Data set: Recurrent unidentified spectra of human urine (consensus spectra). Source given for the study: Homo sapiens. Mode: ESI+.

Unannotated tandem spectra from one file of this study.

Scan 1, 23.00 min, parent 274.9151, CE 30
84.960;23|105.070;24|180.081;10|181.089;23|192.010;8|192.970;13|195.909;27|196.112;100|197.116;20|210.980;59|213.919;20|223.904;14|233.996;8|241.915;11

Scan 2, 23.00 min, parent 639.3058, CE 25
189.044;28|207.054;27|235.049;20|249.064;44|261.065;14|263.044;100|277.059;10|301.059;13|305.054;28|323.065;12|347.065;10|365.075;13|621.295;5|639.307;9

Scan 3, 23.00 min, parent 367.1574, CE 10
269.190;2|287.200;1|288.159;2|326.033;1|327.055;2|343.158;1|345.065;2|348.184;1|367.157;100

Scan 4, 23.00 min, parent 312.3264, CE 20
220.906;2|230.890;8|247.904;5|248.901;23|265.914;2|266.162;2|266.911;6|270.918;3|271.917;3|277.096;3|284.154;4|284.173;5|288.928;8|312.326;100

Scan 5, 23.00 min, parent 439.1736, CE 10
438.874;1|439.173;100|439.240;1

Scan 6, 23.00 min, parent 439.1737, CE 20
90.977;1|232.929;1|288.922;1|337.116;2|439.173;100

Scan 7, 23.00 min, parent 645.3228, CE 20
173.079;29|495.233;100

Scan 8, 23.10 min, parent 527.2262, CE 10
59.030;1|79.086;1|94.119;1|177.030;1|180.126;1|244.042;2|296.039;1|397.085;1|422.191;1|448.854;1|452.679;1|485.216;2|494.780;2|527.226;100

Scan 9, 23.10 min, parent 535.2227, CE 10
52.924;1|92.123;1|98.053;1|109.882;1|178.227;2|182.168;1|190.037;1|275.720;1|277.303;1|358.921;1|400.835;1|461.222;1|507.227;3|535.222;100

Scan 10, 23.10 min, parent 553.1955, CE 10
178.227;21|214.793;6|279.224;6|283.823;6|293.950;6|317.007;6|319.054;6|495.236;7|507.192;15|523.056;6|525.201;10|526.937;6|530.197;13|553.194;100

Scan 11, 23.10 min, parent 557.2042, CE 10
58.085;3|80.875;3|122.043;3|153.972;2|178.225;10|266.013;2|267.121;3|308.759;2|370.726;3|504.869;2|557.204;100

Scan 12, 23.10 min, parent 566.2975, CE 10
83.993;3|151.974;4|165.052;3|178.227;11|207.102;6|223.992;4|251.128;30|287.102;3|295.154;11|339.181;8|384.309;4|452.080;4|552.528;3|566.297;100
